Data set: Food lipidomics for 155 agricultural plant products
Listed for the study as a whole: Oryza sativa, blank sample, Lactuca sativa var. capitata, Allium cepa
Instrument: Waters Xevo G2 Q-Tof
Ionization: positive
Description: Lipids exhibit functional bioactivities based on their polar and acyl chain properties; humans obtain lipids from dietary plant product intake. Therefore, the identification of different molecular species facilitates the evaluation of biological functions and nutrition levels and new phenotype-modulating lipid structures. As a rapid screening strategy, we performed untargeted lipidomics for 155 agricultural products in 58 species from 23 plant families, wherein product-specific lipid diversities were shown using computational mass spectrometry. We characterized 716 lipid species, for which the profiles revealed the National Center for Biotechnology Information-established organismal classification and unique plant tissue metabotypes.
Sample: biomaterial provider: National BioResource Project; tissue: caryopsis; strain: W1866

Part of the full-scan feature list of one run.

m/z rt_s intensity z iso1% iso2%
213.1475 357 5.9e2 - - -
428.3725 357 5.9e2 - - -
227.1283 358 1.8e3 - - -
229.1448 358 9.2e2 - - -
101.0602 358 8.2e2 - - -
251.1835 358 1.9e3 - - -
193.1417 358 9.9e2 - - -
399.3451 358 8.3e2 - - -
427.3695 358 1.6e3 - - -
887.6146 359 1.2e3 - - -
269.1738 359 9.3e2 - - -
225.1110 359 8.8e2 - - -
102.0909 359 7.4e2 - - -
137.0987 359 6.3e2 - - -
155.1036 359 6.2e2 - - -
181.1250 359 7.6e2 - - -
239.1285 359 7.3e2 - - -
413.2582 359 7.0e2 - - -
887.5598 360 8.3e2 - - -
139.0538 360 7.9e2 - - -
874.7120 360 6.7e2 - - -
119.0899 360 6.5e2 - - -
211.1395 360 6.1e2 - - -
449.3413 360 1.1e3 1 39 -
262.1685 360 9.4e2 - - -
167.1071 360 8.7e2 - - -
244.1565 360 6.4e2 - - -
253.1465 360 6.0e2 - - -
863.6153 360 9.2e2 - - -
428.3795 360 7.6e2 - - -
293.1771 360 6.0e2 - - -
213.1143 360 9.0e2 - - -
269.1365 360 7.0e2 - - -
872.6281 360 6.1e2 - - -
619.5252 361 1.8e3 - - -
848.6607 361 1.3e3 - - -
903.5627 361 8.3e2 - - -
173.1159 361 6.9e2 - - -
274.1660 361 6.7e2 - - -
185.0780 361 6.0e2 - - -
211.1343 361 1.3e3 - - -
111.0918 361 8.0e2 - - -
664.5867 361 6.1e2 - - -
399.3419 361 1.6e3 - - -
860.6325 361 6.5e2 - - -
229.1428 361 1.1e3 - - -
223.1346 361 8.7e2 - - -
205.0854 361 8.3e2 - - -
281.2464 362 1.2e3 - - -
193.1422 362 7.8e2 - - -
444.4054 362 7.4e2 - - -
225.1147 362 6.6e2 - - -
139.0502 362 6.5e2 - - -
855.7017 362 1.6e3 - - -
741.6479 362 1.2e3 - - -
399.3472 363 1.4e3 - - -
859.6386 363 1.2e3 - - -
251.1253 363 6.0e2 - - -
211.1308 363 1.1e3 - - -
197.1157 363 7.7e2 - - -
656.6065 364 6.9e2 - - -
580.5462 364 6.8e2 - - -
267.1582 364 6.8e2 - - -
579.5317 364 1.9e3 - - -
225.1471 364 8.8e2 - - -
371.3138 364 8.0e2 - - -
616.5779 364 7.2e2 - - -
661.5143 366 1.6e3 - - -
646.5355 366 1.4e3 1 37 -
831.6975 366 1.4e3 - - -
871.7149 366 1.3e3 - - -
928.7684 366 1.1e3 - - -
229.1445 366 9.1e2 - - -
623.5579 366 7.5e2 - - -
153.0874 366 6.3e2 - - -
807.6737 366 6.0e2 - - -
758.2233 367 1.4e3 1 73 -
835.6437 367 1.2e3 - - -
185.1171 367 7.7e2 - - -
213.1501 367 7.4e2 - - -
710.6247 367 6.9e2 - - -
643.5916 367 6.4e2 - - -
193.1432 368 1.3e3 - - -
870.6937 368 1.2e3 - - -
758.2067 368 1.1e3 - - -
205.0881 368 8.7e2 - - -
229.1967 368 6.9e2 - - -
169.0852 368 1.6e3 - - -
804.6694 368 1.4e3 1 51 -
668.6254 368 1.2e3 - - -
201.1125 368 8.7e2 - - -
171.0989 368 6.4e2 - - -
171.1344 368 6.2e2 - - -
209.1168 369 9.5e2 - - -
627.5802 369 6.0e2 - - -
696.6498 370 1.1e3 1 67 -
642.5738 370 9.4e2 - - -
605.5481 371 1.7e3 - - -
828.6292 371 9.5e2 - - -
195.1377 371 8.1e2 - - -
878.6293 371 7.7e2 - - -
285.1715 371 6.0e2 - - -
828.6498 372 1.6e3 - - -
420.3239 372 1.0e3 - - -
153.0942 372 9.4e2 - - -
905.7482 372 8.2e2 - - -
188.9588 372 1.3e3 - - -
930.7597 372 1.2e3 - - -
288.1804 372 7.8e2 - - -
829.6429 372 7.0e2 - - -
195.1243 372 6.9e2 - - -
834.7029 372 6.6e2 - - -
931.7932 373 1.1e3 - - -
997.7824 373 9.4e2 - - -
241.1464 373 5.9e2 - - -
1002.7461 373 7.5e2 1 52 -
807.6810 373 6.5e2 - - -
794.6873 373 5.9e2 - - -
1002.7622 374 1.1e3 1 37 -
213.1100 374 1.0e3 - - -
237.1419 374 8.6e2 - - -
449.3352 374 8.5e2 - - -
253.1463 374 7.5e2 - - -
890.7154 374 6.6e2 - - -
383.3749 374 6.3e2 - - -
905.7602 375 1.3e3 - - -
698.2561 375 1.0e3 - - -
699.2559 375 9.3e2 - - -
167.1048 375 7.3e2 - - -
171.1044 375 6.8e2 - - -
930.7770 375 1.6e3 - - -
169.0903 375 1.5e3 - - -
671.5604 375 1.5e3 - - -
139.0525 376 9.5e2 - - -
205.0859 376 8.7e2 - - -
151.0981 376 8.3e2 - - -
851.6119 376 7.6e2 - - -
141.0909 376 6.5e2 - - -
211.1366 377 1.2e3 - - -
193.1452 377 1.0e3 - - -
243.1233 377 8.8e2 - - -
371.3141 378 7.3e2 - - -
933.7765 378 6.2e2 - - -
427.3772 378 1.8e3 - - -
904.7750 378 8.6e2 - - -
171.1009 378 6.7e2 - - -
251.1863 379 1.8e3 - - -
720.6415 379 1.4e3 1 57 -
674.6585 379 1.3e3 - - -
706.6096 379 1.1e3 - - -
906.7542 379 8.1e2 - - -
759.7141 379 6.3e2 - - -
274.1658 379 6.3e2 - - -
845.6956 380 1.3e3 - - -
755.7222 380 9.0e2 - - -
706.5995 381 1.1e3 - - -
884.7210 381 1.1e3 - - -
755.7334 381 7.9e2 1 65 -
115.0761 381 6.4e2 - - -
873.5866 381 1.3e3 1 39 -
931.7884 381 6.4e2 - - -
213.1521 381 6.0e2 - - -
188.9624 382 1.3e3 - - -
246.1680 382 7.8e2 - - -
193.1507 382 7.1e2 - - -
931.7689 382 6.9e2 1 93 -
215.1361 382 5.9e2 - - -
111.0786 383 1.1e3 - - -
260.1499 383 9.3e2 - - -
199.1737 383 6.8e2 - - -
244.1503 384 1.3e3 - - -
821.6988 384 9.9e2 - - -
902.7390 384 7.5e2 - - -
195.1343 384 6.8e2 - - -
904.7514 385 1.7e3 - - -
397.3874 385 1.2e3 - - -
847.7128 385 9.5e2 - - -
932.7539 385 6.9e2 - - -
846.7005 386 9.3e2 - - -
860.7348 386 1.8e3 - - -
912.7481 386 1.4e3 - - -
835.7187 386 1.1e3 - - -
835.6889 386 6.1e2 - - -
193.1408 388 7.3e2 - - -
906.7683 389 1.5e3 - - -
983.7335 389 7.1e2 - - -
227.2026 389 5.9e2 - - -
806.6797 389 1.2e3 - - -
129.1040 389 1.2e3 - - -
205.0868 389 1.0e3 - - -
139.0779 389 5.9e2 - - -
847.7046 389 9.9e2 - - -
371.3106 389 8.8e2 - - -
862.7274 389 6.6e2 - - -
255.1600 390 1.1e3 - - -
444.4045 390 6.3e2 - - -
211.1357 390 1.3e3 - - -
880.7565 390 1.1e3 - - -
157.0888 390 9.9e2 - - -
913.7765 390 9.2e2 - - -
413.2690 390 7.5e2 - - -
888.7593 391 1.5e3 - - -
642.6033 391 1.2e3 - - -
267.1511 391 8.6e2 - - -
201.1043 391 6.2e2 - - -
283.1558 391 7.7e2 - - -
226.1873 391 6.4e2 - - -
274.1629 391 6.3e2 - - -
931.7742 391 9.4e2 - - -
171.1023 391 8.7e2 - - -
806.6923 391 8.6e2 - - -
201.1134 391 7.1e2 - - -
902.7338 391 6.9e2 - - -
241.1444 391 6.0e2 - - -
865.6828 391 9.5e2 - - -
881.7691 391 7.0e2 - - -
226.1827 391 6.4e2 - - -
163.1330 391 6.3e2 - - -
229.1431 392 1.1e3 - - -
911.7470 392 1.1e3 - - -
930.7351 392 8.8e2 - - -
246.1716 392 7.0e2 - - -
111.0915 392 6.8e2 - - -
244.1535 392 6.8e2 - - -
225.1493 392 6.3e2 - - -
517.2978 392 6.1e2 - - -
1084.6658 392 7.8e2 - - -
114.0923 392 7.2e2 - - -
384.3423 392 6.7e2 - - -
886.7591 392 1.0e3 - - -
205.0851 392 8.4e2 - - -
213.1482 392 9.5e2 - - -
199.1695 392 6.6e2 - - -
260.1538 392 5.9e2 - - -
835.7191 393 9.2e2 - - -
156.1139 393 7.5e2 - - -
276.1471 393 6.7e2 - - -
151.0955 393 9.2e2 - - -
211.0972 393 8.8e2 - - -
647.5661 393 8.0e2 - - -
195.1244 393 7.8e2 - - -
139.0493 393 7.2e2 - - -
213.1512 393 6.7e2 - - -
427.3867 393 1.1e3 - - -
195.1407 393 8.4e2 - - -
157.0908 393 7.2e2 - - -
861.7224 393 6.8e2 - - -
860.7080 394 1.3e3 - - -
909.7529 394 1.1e3 - - -
328.2607 394 7.5e2 - - -
137.0974 394 7.1e2 - - -
293.1760 394 6.8e2 - - -
444.4089 394 6.6e2 - - -
643.6054 394 6.6e2 - - -
909.7900 394 9.9e2 - - -
269.1391 394 6.6e2 - - -
420.3210 394 1.4e3 - - -
211.1334 394 1.2e3 - - -
225.1117 394 9.6e2 - - -
171.1058 394 9.3e2 - - -
237.1647 394 6.9e2 - - -
371.3171 394 6.4e2 - - -
908.7606 395 1.4e3 - - -
215.1263 395 8.1e2 - - -
929.7600 395 1.8e3 - - -
704.6440 395 1.2e3 1 52 -
103.1118 395 1.0e3 - - -
794.6753 395 1.0e3 - - -
734.6590 395 1.8e3 1 50 -
183.0998 395 1.4e3 - - -
887.7382 395 1.1e3 - - -
704.6630 395 9.1e2 - - -
187.0965 395 7.3e2 - - -
213.1122 395 7.1e2 - - -
907.7713 395 6.5e2 - - -
858.7239 396 1.1e3 - - -
260.1567 396 7.6e2 - - -
449.3422 396 9.8e2 - - -
673.5708 396 8.5e2 - - -
1172.8760 396 6.9e2 - - -
223.1379 396 6.7e2 - - -
413.2681 396 6.1e2 - - -
111.0855 396 6.1e2 - - -
908.7490 396 1.6e3 - - -
684.6648 396 1.1e3 - - -
642.5960 396 9.4e2 - - -
123.0811 396 8.6e2 - - -
267.1568 396 6.9e2 - - -
909.7183 396 6.0e2 - - -
420.3159 397 1.4e3 - - -
427.3697 397 1.3e3 - - -
673.5791 397 1.0e3 - - -
862.7483 397 6.0e2 1 46 -
243.1237 397 5.8e2 - - -
171.1509 397 1.4e3 - - -
934.7977 397 1.4e3 - - -
155.1062 397 8.5e2 - - -
201.1146 397 8.2e2 - - -
935.8206 397 8.0e2 - - -
1029.7579 398 1.4e3 - - -
695.6731 398 8.4e2 - - -
878.7419 398 8.2e2 - - -
157.0844 398 7.7e2 - - -
1031.7782 398 7.6e2 - - -
674.5717 398 6.8e2 - - -
689.5511 398 6.4e2 - - -
241.1385 398 6.0e2 - - -
852.7127 398 6.0e2 - - -
399.3437 398 1.6e3 - - -
833.2483 398 1.3e3 - - -
193.1505 398 9.1e2 - - -
213.1538 398 5.9e2 - - -
144.9827 398 5.8e2 - - -
225.1143 398 5.8e2 - - -
311.1802 398 5.9e2 - - -
918.7046 399 7.8e2 - - -
953.7687 399 7.8e2 - - -
898.7220 399 6.8e2 - - -
877.7083 399 6.4e2 - - -
444.4020 399 1.1e3 - - -
1030.7548 399 8.3e2 - - -
251.1871 400 1.7e3 - - -
712.6705 400 1.7e3 - - -
151.0980 400 9.1e2 - - -
656.6294 400 8.4e2 - - -
954.7943 400 8.1e2 - - -
288.1829 400 7.0e2 - - -
953.8152 400 6.5e2 - - -
274.1644 401 9.9e2 - - -
199.0941 401 7.1e2 - - -
1025.8121 401 1.7e3 - - -
886.7211 401 9.5e2 - - -
185.1198 401 8.0e2 - - -
123.0830 401 6.4e2 - - -
916.7773 401 6.1e2 - - -
205.0836 402 7.4e2 - - -
167.0369 402 6.8e2 - - -
111.0833 402 6.0e2 - - -
399.3482 402 1.4e3 - - -
113.0597 402 8.0e2 - - -
123.0801 402 7.6e2 - - -
195.1208 402 7.4e2 - - -
201.1126 402 6.5e2 - - -
171.1503 402 1.3e3 - - -
918.7250 402 1.0e3 - - -
225.1166 402 7.7e2 - - -
209.1169 402 6.7e2 - - -
878.7541 402 6.4e2 - - -
908.7733 402 6.3e2 - - -
179.1075 402 5.9e2 - - -
239.1281 402 7.9e2 - - -
280.1642 402 6.8e2 - - -
245.1404 402 6.6e2 - - -
269.2498 402 6.3e2 - - -
151.0990 403 8.4e2 - - -
260.1492 403 7.5e2 - - -
244.1562 403 6.9e2 - - -
102.0924 403 7.0e2 - - -
859.7100 403 6.5e2 - - -
887.7362 403 6.3e2 - - -
251.1839 403 1.7e3 - - -
889.7801 403 1.3e3 - - -
858.7334 403 8.3e2 - - -
889.7679 404 1.6e3 - - -
847.7194 404 1.2e3 1 47 -
371.3158 404 1.0e3 - - -
449.3300 404 8.5e2 - - -
255.2241 404 6.5e2 - - -
155.1081 404 5.8e2 - - -
193.1449 404 1.1e3 - - -
851.6814 404 1.1e3 1 55 36
905.7739 404 9.1e2 - - -
910.7264 404 7.6e2 - - -
185.1216 404 6.1e2 - - -
139.0757 405 7.1e2 - - -
207.1593 405 6.7e2 - - -
413.2616 405 6.5e2 - - -
115.0754 405 6.1e2 - - -
169.0868 405 1.8e3 - - -
694.6415 405 1.4e3 - - -
864.7700 405 1.3e3 - - -
774.2674 405 1.1e3 - - -
205.0865 405 9.2e2 - - -
157.0883 405 7.6e2 - - -
229.1425 405 7.1e2 - - -
775.2731 405 1.5e3 - - -
166.9557 405 7.1e2 - - -
197.1153 405 6.0e2 - - -
227.1312 405 1.3e3 - - -
201.1103 405 8.0e2 - - -
444.3990 405 7.1e2 - - -
864.7534 406 1.3e3 - - -
858.7214 406 1.1e3 1 55 -
699.5828 406 8.5e2 - - -
930.7848 406 9.0e2 - - -
859.7097 406 7.3e2 - - -
103.1140 406 7.0e2 - - -
199.0972 406 6.1e2 - - -
427.3778 406 1.8e3 - - -
906.7700 406 1.1e3 - - -
